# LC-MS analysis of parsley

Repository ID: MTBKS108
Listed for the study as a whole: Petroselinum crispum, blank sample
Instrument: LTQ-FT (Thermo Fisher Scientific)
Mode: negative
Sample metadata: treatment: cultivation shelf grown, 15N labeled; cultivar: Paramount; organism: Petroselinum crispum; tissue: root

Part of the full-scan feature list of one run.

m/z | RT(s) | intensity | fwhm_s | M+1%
966.5084 | 662 | 2.2e4 | 13 | -
780.6142 | 662 | 2.2e4 | 23 | -
562.6769 | 662 | 2.0e4 | 13 | -
630.6642 | 662 | 1.9e4 | 17 | -
864.5768 | 662 | 1.8e4 | 10 | -
388.7981 | 662 | 1.7e4 | 13 | -
286.8645 | 662 | 1.7e4 | 22 | -
472.7597 | 662 | 1.6e4 | 21 | -
438.8135 | 662 | 1.6e4 | 12 | -
354.8521 | 662 | 1.2e4 | 13 | -
722.6448 | 664 | 6.3e4 | 12 | -
706.6703 | 664 | 5.5e4 | 16 | -
538.7484 | 664 | 5.4e4 | 8 | -
790.6326 | 664 | 5.1e4 | 10 | -
806.6067 | 664 | 4.7e4 | 10 | -
874.5936 | 664 | 4.3e4 | 10 | -
1026.5437 | 664 | 4.3e4 | 7 | -
774.6582 | 664 | 4.2e4 | 8 | -
958.5595 | 664 | 4.2e4 | 21 | -
690.6964 | 664 | 4.1e4 | 10 | -
876.5923 | 664 | 4.1e4 | 6 | -
640.6817 | 664 | 4.1e4 | 10 | -
858.6199 | 664 | 3.9e4 | 7 | -
556.7206 | 664 | 3.8e4 | 8 | -
942.5808 | 664 | 3.4e4 | 7 | -
624.7078 | 664 | 3.1e4 | 10 | -
606.7362 | 664 | 3.1e4 | 14 | -
522.7750 | 664 | 2.9e4 | 12 | -
960.5520 | 664 | 2.8e4 | 7 | -
1112.5059 | 664 | 2.7e4 | 16 | -
370.8260 | 664 | 2.6e4 | 12 | -
1028.5456 | 664 | 2.3e4 | 21 | -
776.6563 | 664 | 2.2e4 | 14 | -
540.7468 | 664 | 2.0e4 | 8 | -
1094.5326 | 664 | 1.8e4 | 19 | -
926.6064 | 664 | 1.6e4 | 12 | -
212.9206 | 666 | 4.5e4 | 21 | -
724.6420 | 666 | 3.4e4 | 10 | -
974.5297 | 666 | 2.8e4 | 7 | -
1110.5075 | 666 | 2.4e4 | 16 | -
1010.5704 | 666 | 1.9e4 | 19 | -
1212.4384 | 666 | 1.7e4 | 10 | -
1196.4662 | 666 | 1.6e4 | 7 | -
333.0588 | 668 | 4.5e4 | 10 | -
836.6901 | 668 | 3.5e4 | 10 | -
450.8290 | 668 | 2.7e4 | 14 | -
922.6497 | 668 | 2.7e4 | 10 | -
836.8255 | 668 | 2.5e4 | 8 | -
348.8959 | 668 | 2.4e4 | 14 | -
838.6899 | 668 | 2.2e4 | 14 | -
742.6947 | 668 | 1.9e4 | 8 | -
819.6689 | 668 | 1.7e4 | 8 | -
417.0208 | 668 | 1.6e4 | 8 | -
325.1642 | 668 | 1.6e4 | 28 | -
426.9448 | 668 | 1.6e4 | 12 | -
636.7230 | 668 | 1.5e4 | 14 | -
652.7922 | 668 | 1.4e4 | 10 | -
936.6250 | 670 | 6.9e4 | 12 | -
364.8695 | 670 | 6.0e4 | 14 | -
618.7515 | 670 | 5.8e4 | 14 | -
1036.5615 | 670 | 5.5e4 | 12 | -
970.5708 | 670 | 5.4e4 | 17 | -
534.7904 | 670 | 4.7e4 | 14 | -
432.8573 | 670 | 4.2e4 | 14 | -
920.6515 | 670 | 4.1e4 | 10 | -
938.6225 | 670 | 4.0e4 | 12 | -
752.7286 | 670 | 4.0e4 | 12 | -
1004.6130 | 670 | 3.8e4 | 11 | -
1052.5353 | 670 | 3.7e4 | 12 | -
602.7773 | 670 | 3.7e4 | 16 | -
614.2015 | 670 | 3.6e4 | 25 | -
668.7673 | 670 | 3.5e4 | 14 | -
1022.5859 | 670 | 3.5e4 | 17 | -
584.8057 | 670 | 3.1e4 | 14 | -
804.6454 | 670 | 2.8e4 | 11 | -
888.6075 | 670 | 2.7e4 | 15 | -
1006.6106 | 670 | 2.7e4 | 10 | -
510.9061 | 670 | 2.6e4 | 11 | -
1106.5455 | 670 | 2.4e4 | 12 | -
751.6815 | 670 | 2.4e4 | 9 | 60
675.7057 | 670 | 1.9e4 | 15 | -
342.9838 | 670 | 1.8e4 | 10 | -
670.7638 | 670 | 1.8e4 | 10 | -
500.8446 | 670 | 1.8e4 | 8 | -
876.6241 | 670 | 1.7e4 | 6 | -
1056.5335 | 670 | 1.5e4 | 8 | -
264.9342 | 670 | 1.5e4 | 16 | -
868.7345 | 670 | 1.5e4 | 11 | -
968.5727 | 672 | 6.9e4 | 13 | -
382.8416 | 672 | 5.2e4 | 19 | -
1038.5590 | 672 | 5.1e4 | 12 | -
1020.5866 | 672 | 4.8e4 | 12 | -
212.9211 | 672 | 4.6e4 | 17 | -
686.7383 | 672 | 4.3e4 | 14 | -
298.8803 | 672 | 4.1e4 | 21 | -
280.9081 | 672 | 3.5e4 | 19 | -
1120.5206 | 672 | 3.2e4 | 10 | -
594.8675 | 672 | 2.9e4 | 11 | -
666.7212 | 672 | 2.7e4 | 8 | -
709.6992 | 672 | 2.7e4 | 8 | -
884.7065 | 672 | 2.2e4 | 9 | -
674.7078 | 672 | 2.1e4 | 10 | -
720.6842 | 672 | 2.0e4 | 19 | -
708.7013 | 672 | 2.0e4 | 8 | -
826.6590 | 672 | 1.9e4 | 16 | -
1136.4968 | 672 | 1.9e4 | 11 | -
518.8165 | 672 | 1.8e4 | 19 | -
788.6694 | 672 | 1.8e4 | 15 | -
872.6323 | 672 | 1.8e4 | 17 | -
425.2161 | 672 | 1.8e4 | 27 | -
1206.4820 | 672 | 1.7e4 | 9 | -
1118.8851 | 672 | 1.6e4 | 53 | -
460.6485 | 672 | 1.4e4 | 17 | -
259.0227 | 672 | 1.2e4 | 8 | -
920.6038 | 672 | 1.1e4 | 8 | -
560.7622 | 674 | 3.2e4 | 39 | -
845.0856 | 674 | 2.9e4 | 34 | -
450.5073 | 674 | 2.8e4 | 41 | -
1044.5199 | 674 | 2.6e4 | 19 | -
1107.0208 | 674 | 2.2e4 | 21 | -
449.9440 | 674 | 2.0e4 | 38 | -
451.0721 | 674 | 1.9e4 | 25 | -
750.9937 | 674 | 1.4e4 | 23 | -
515.4954 | 674 | 1.3e4 | 49 | -
959.6898 | 677 | 6.6e4 | 39 | -
892.5745 | 677 | 6.3e4 | 16 | -
747.0956 | 677 | 6.1e4 | 43 | -
748.6501 | 677 | 6.0e4 | 38 | -
808.6134 | 677 | 5.4e4 | 11 | -
614.1902 | 677 | 5.0e4 | 30 | -
500.8024 | 677 | 4.7e4 | 11 | -
974.5404 | 677 | 4.7e4 | 13 | -
1058.5003 | 677 | 4.5e4 | 16 | -
584.7636 | 677 | 4.4e4 | 9 | -
706.6789 | 677 | 4.2e4 | 13 | -
668.7235 | 677 | 4.1e4 | 11 | -
552.7730 | 677 | 4.0e4 | 30 | -
483.0747 | 677 | 3.9e4 | 41 | -
976.5370 | 677 | 3.7e4 | 11 | -
1343.9032 | 677 | 3.3e4 | 31 | -
1042.5220 | 677 | 3.2e4 | 21 | -
562.5157 | 677 | 3.1e4 | 27 | -
480.4944 | 677 | 3.1e4 | 39 | -
518.0934 | 677 | 3.1e4 | 41 | -
751.7781 | 677 | 2.9e4 | 38 | -
860.6218 | 677 | 2.7e4 | 23 | -
481.7809 | 677 | 2.6e4 | 23 | -
516.2351 | 677 | 2.5e4 | 40 | -
1128.4800 | 677 | 2.4e4 | 16 | -
960.9715 | 677 | 2.3e4 | 24 | -
480.8152 | 677 | 2.1e4 | 45 | -
840.1528 | 677 | 1.9e4 | 47 | -
516.7293 | 677 | 1.8e4 | 38 | -
749.4297 | 677 | 1.7e4 | 25 | -
517.5965 | 677 | 1.7e4 | 19 | -
519.9651 | 677 | 1.5e4 | 51 | -
483.1827 | 677 | 1.3e4 | 41 | -
516.9768 | 679 | 6.9e4 | 41 | -
790.6408 | 679 | 6.5e4 | 11 | -
561.1996 | 679 | 6.0e4 | 43 | -
774.6256 | 679 | 6.0e4 | 11 | -
560.3256 | 679 | 5.7e4 | 41 | -
518.7746 | 679 | 5.7e4 | 11 | -
602.7357 | 679 | 5.3e4 | 13 | -
942.5490 | 679 | 5.3e4 | 11 | -
481.1369 | 679 | 5.2e4 | 39 | -
724.6516 | 679 | 4.7e4 | 11 | -
610.5716 | 679 | 4.7e4 | 41 | -
860.5852 | 679 | 4.6e4 | 11 | -
847.0750 | 679 | 4.4e4 | 38 | -
518.4666 | 679 | 4.2e4 | 41 | -
1125.8872 | 679 | 4.2e4 | 32 | -
842.6127 | 679 | 4.2e4 | 11 | -
518.8404 | 679 | 4.1e4 | 41 | -
1026.5097 | 679 | 4.1e4 | 11 | -
483.7240 | 679 | 4.0e4 | 41 | -
1060.4984 | 679 | 3.8e4 | 16 | -
846.0791 | 679 | 3.8e4 | 36 | -
638.6930 | 679 | 3.8e4 | 11 | -
839.1730 | 679 | 3.7e4 | 38 | -
756.6511 | 679 | 3.6e4 | 9 | -
671.9694 | 679 | 3.6e4 | 32 | -
482.1038 | 679 | 3.5e4 | 45 | -
758.6533 | 679 | 3.5e4 | 9 | -
479.8535 | 679 | 3.3e4 | 39 | -
690.6633 | 679 | 3.3e4 | 9 | -
674.4886 | 679 | 3.3e4 | 34 | -
613.6957 | 679 | 3.3e4 | 43 | -
944.5458 | 679 | 3.3e4 | 11 | -
789.6763 | 679 | 3.2e4 | 25 | -
615.7962 | 679 | 3.2e4 | 43 | -
966.1317 | 679 | 3.1e4 | 39 | -
858.6296 | 679 | 3.1e4 | 9 | -
1105.5316 | 679 | 3.0e4 | 34 | -
622.7178 | 679 | 2.9e4 | 13 | -
519.5896 | 679 | 2.9e4 | 38 | 73
1110.4733 | 679 | 2.9e4 | 9 | -
1028.5074 | 679 | 2.9e4 | 11 | -
1010.5340 | 679 | 2.7e4 | 11 | -
564.7224 | 679 | 2.6e4 | 45 | -
912.5577 | 679 | 2.5e4 | 9 | -
670.7183 | 679 | 2.5e4 | 13 | -
345.4888 | 679 | 2.5e4 | 30 | -
1112.4692 | 679 | 2.5e4 | 9 | -
368.5203 | 679 | 2.4e4 | 36 | -
822.6291 | 679 | 2.3e4 | 13 | -
502.5270 | 679 | 2.2e4 | 32 | -
484.8280 | 679 | 2.2e4 | 11 | -
520.9690 | 679 | 2.1e4 | 29 | -
559.8898 | 679 | 2.1e4 | 41 | -
536.8001 | 679 | 2.0e4 | 9 | -
704.7201 | 679 | 1.9e4 | 7 | -
450.2254 | 679 | 1.9e4 | 28 | -
450.7896 | 679 | 1.9e4 | 28 | -
708.6771 | 679 | 1.9e4 | 11 | -
449.3820 | 679 | 1.9e4 | 38 | -
448.5417 | 679 | 1.9e4 | 40 | -
554.7317 | 679 | 1.8e4 | 11 | -
564.2799 | 679 | 1.7e4 | 32 | -
325.1598 | 679 | 1.7e4 | 15 | -
745.5472 | 679 | 1.6e4 | 15 | -
612.6509 | 681 | 6.8e4 | 43 | -
620.7189 | 681 | 6.5e4 | 11 | -
400.8248 | 681 | 5.8e4 | 11 | -
677.0268 | 681 | 5.8e4 | 41 | -
536.7578 | 681 | 5.7e4 | 11 | -
686.6958 | 681 | 5.6e4 | 11 | -
1127.6518 | 681 | 5.6e4 | 32 | -
704.6794 | 681 | 4.9e4 | 11 | -
1122.3752 | 681 | 4.9e4 | 32 | -
788.6414 | 681 | 4.9e4 | 9 | -
690.9695 | 681 | 4.8e4 | 21 | -
264.8922 | 681 | 4.3e4 | 11 | -
820.6317 | 681 | 3.9e4 | 11 | -
316.8637 | 681 | 3.8e4 | 11 | -
552.7811 | 681 | 3.7e4 | 7 | -
434.8131 | 681 | 3.6e4 | 11 | -
636.7351 | 681 | 3.4e4 | 9 | -
1348.9410 | 681 | 3.3e4 | 42 | -
570.7458 | 681 | 3.3e4 | 11 | -
738.6665 | 681 | 3.3e4 | 9 | -
310.8980 | 681 | 3.1e4 | 15 | -
1381.8988 | 681 | 3.1e4 | 30 | -
520.7176 | 681 | 3.0e4 | 38 | -
559.4544 | 681 | 2.9e4 | 41 | -
486.7846 | 681 | 2.5e4 | 11 | -
394.8588 | 681 | 2.3e4 | 13 | -
611.6094 | 681 | 2.2e4 | 38 | -
840.6103 | 681 | 2.2e4 | 9 | -
480.1738 | 681 | 2.2e4 | 38 | -
520.3411 | 681 | 2.1e4 | 45 | -
350.8513 | 681 | 2.1e4 | 11 | -
325.1664 | 681 | 2.0e4 | 11 | -
448.2622 | 681 | 2.0e4 | 36 | -
841.1351 | 681 | 1.8e4 | 42 | -
226.9362 | 681 | 1.7e4 | 9 | -
672.6910 | 681 | 1.7e4 | 9 | -
517.4725 | 681 | 1.7e4 | 13 | -
620.7607 | 681 | 1.6e4 | 9 | -
614.2109 | 681 | 1.4e4 | 18 | -
561.6375 | 683 | 2.5e4 | 36 | -
327.6678 | 683 | 1.2e4 | 17 | -
690.9549 | 685 | 3.1e4 | 28 | -
552.7638 | 685 | 2.9e4 | 35 | -
1105.5145 | 688 | 2.2e4 | 16 | -
225.0609 | 690 | 3.8e4 | 14 | -
540.8386 | 690 | 1.6e4 | 6 | -
609.0652 | 692 | 6.2e4 | 21 | 17
225.0617 | 692 | 4.6e4 | 12 | -
231.0171 | 694 | 2.1e4 | 8 | -
313.0908 | 696 | 3.5e4 | 10 | -
333.0590 | 696 | 2.3e4 | 14 | -
614.1659 | 696 | 2.3e4 | 28 | -
305.0304 | 696 | 1.8e4 | 10 | -
789.6369 | 696 | 1.5e4 | 26 | -
245.0432 | 697 | 5.2e4 | 8 | -
305.0175 | 697 | 4.2e4 | 8 | -
267.0618 | 697 | 2.6e4 | 10 | -
231.0043 | 697 | 2.1e4 | 10 | -
269.0514 | 697 | 2.1e4 | 16 | -
268.9600 | 697 | 1.6e4 | 10 | -
495.1113 | 697 | 1.5e4 | 14 | -
475.1432 | 697 | 1.2e4 | 10 | -
327.1190 | 699 | 4.5e4 | 10 | -
489.1224 | 699 | 2.9e4 | 10 | -
527.0780 | 699 | 2.4e4 | 16 | -
319.0462 | 699 | 2.4e4 | 6 | -
281.1034 | 699 | 2.3e4 | 8 | -
653.0726 | 699 | 1.1e4 | 11 | -
245.0431 | 701 | 6.3e4 | 10 | -
147.0554 | 701 | 2.8e4 | 6 | -
601.1383 | 701 | 2.8e4 | 10 | -
453.0553 | 701 | 1.7e4 | 10 | -
711.1818 | 701 | 1.6e4 | 8 | -
407.0852 | 701 | 1.3e4 | 10 | -
147.0555 | 703 | 5.7e4 | 6 | -
453.0647 | 703 | 5.6e4 | 11 | 13
281.0902 | 703 | 4.2e4 | 11 | -
615.1169 | 703 | 2.9e4 | 14 | -
503.1513 | 703 | 2.7e4 | 18 | -
438.0255 | 703 | 2.0e4 | 12 | -
245.0235 | 703 | 1.4e4 | 7 | -
541.1072 | 703 | 1.3e4 | 10 | -
491.0208 | 703 | 1.3e4 | 13 | -
690.9323 | 705 | 1.8e4 | 14 | -
147.0559 | 705 | 1.5e4 | 8 | -
837.2821 | 705 | 1.1e4 | 12 | -
788.2950 | 707 | 2.0e4 | 12 | -
862.3272 | 707 | 2.0e4 | 12 | 60
552.7340 | 707 | 1.3e4 | 11 | -
237.0512 | 709 | 3.3e4 | 17 | -
961.4038 | 709 | 3.2e4 | 10 | 67
813.3392 | 709 | 2.5e4 | 10 | 70
193.0613 | 709 | 2.4e4 | 23 | -
936.3593 | 709 | 1.8e4 | 10 | -
552.7484 | 709 | 1.7e4 | 22 | -
295.1236 | 709 | 1.3e4 | 14 | -
479.1819 | 709 | 1.3e4 | 15 | -
813.2754 | 709 | 1.2e4 | 15 | -
1009.8921 | 709 | 1.2e4 | 15 | 154
887.3718 | 711 | 4.0e4 | 10 | 57
147.0561 | 711 | 3.3e4 | 13 | -
489.1717 | 711 | 3.0e4 | 16 | -
1035.4356 | 711 | 3.0e4 | 10 | -
295.1154 | 711 | 2.8e4 | 17 | -
1183.5003 | 711 | 2.8e4 | 9 | -
333.0746 | 711 | 2.7e4 | 21 | -
886.8719 | 711 | 2.2e4 | 11 | -
1108.9700 | 711 | 1.9e4 | 9 | 102
1035.9372 | 711 | 1.7e4 | 10 | -
1184.0021 | 711 | 1.6e4 | 8 | -
331.1189 | 711 | 1.5e4 | 15 | -
245.0321 | 713 | 3.8e4 | 11 | -
193.0608 | 713 | 2.6e4 | 16 | -
690.9460 | 713 | 2.1e4 | 16 | -
398.2186 | 716 | 5.6e4 | 9 | -
349.1295 | 716 | 4.9e4 | 11 | -
297.1580 | 716 | 3.3e4 | 9 | -
341.1477 | 716 | 2.9e4 | 8 | -
385.1869 | 716 | 2.0e4 | 9 | -
497.1920 | 716 | 1.9e4 | 9 | -
607.2479 | 716 | 1.9e4 | 11 | -
349.1200 | 716 | 1.2e4 | 15 | -
387.1402 | 720 | 6.6e4 | 12 | -
245.0432 | 720 | 2.1e4 | 8 | -
329.0727 | 720 | 2.0e4 | 10 | -
195.0497 | 720 | 1.3e4 | 13 | -
398.2052 | 720 | 1.2e4 | 13 | -
417.1379 | 722 | 5.0e4 | 14 | -
269.0514 | 722 | 4.2e4 | 10 | -
491.1739 | 722 | 3.5e4 | 6 | -
295.0930 | 722 | 3.4e4 | 8 | -
349.1165 | 722 | 3.3e4 | 15 | -
497.1660 | 722 | 2.1e4 | 8 | -
447.0934 | 722 | 1.9e4 | 10 | -
367.0643 | 722 | 1.5e4 | 22 | -
557.1612 | 722 | 1.3e4 | 16 | -
245.0198 | 724 | 3.1e4 | 10 | -
607.2352 | 724 | 2.1e4 | 14 | -
357.1291 | 724 | 1.8e4 | 11 | -
337.0541 | 724 | 1.8e4 | 11 | -
326.1219 | 724 | 1.2e4 | 8 | -
147.0425 | 726 | 6.8e4 | 18 | -
227.0762 | 726 | 4.5e4 | 7 | -
453.0649 | 726 | 3.3e4 | 9 | -
333.0488 | 726 | 2.8e4 | 14 | -
375.1138 | 726 | 2.2e4 | 23 | -
465.0545 | 726 | 1.9e4 | 7 | -
615.1175 | 726 | 1.8e4 | 12 | -
181.0710 | 727 | 4.6e4 | 7 | -
567.0411 | 727 | 3.5e4 | 14 | -
333.0617 | 727 | 1.9e4 | 18 | -
405.1427 | 727 | 1.7e4 | 10 | -
245.0432 | 729 | 3.0e4 | 19 | -
518.8403 | 729 | 2.7e4 | 29 | -
609.0654 | 729 | 2.6e4 | 12 | -
315.1061 | 729 | 2.3e4 | 16 | -
1381.8881 | 729 | 2.0e4 | 14 | -
587.2215 | 729 | 1.2e4 | 8 | -
217.0481 | 731 | 4.7e4 | 18 | -
328.1247 | 731 | 4.7e4 | 13 | -
439.0856 | 731 | 4.5e4 | 16 | -
237.0609 | 731 | 2.3e4 | 10 | -
391.1092 | 731 | 2.0e4 | 12 | -
219.0457 | 731 | 1.7e4 | 21 | -
516.7284 | 731 | 1.2e4 | 12 | -
465.0677 | 731 | 1.2e4 | 10 | -
515.1403 | 731 | 1.2e4 | 14 | -
328.1378 | 732 | 5.9e4 | 18 | 17
489.1719 | 732 | 5.6e4 | 21 | 21
325.1637 | 732 | 1.5e4 | 18 | -
475.1435 | 732 | 1.5e4 | 10 | -
348.1220 | 732 | 1.4e4 | 11 | -
301.1268 | 732 | 1.3e4 | 20 | -
219.0447 | 732 | 1.2e4 | 23 | -
399.1272 | 734 | 4.8e4 | 18 | -
420.1433 | 734 | 3.4e4 | 15 | -
483.1250 | 734 | 3.2e4 | 16 | -
563.1957 | 734 | 2.8e4 | 11 | -
293.0639 | 734 | 2.5e4 | 19 | -
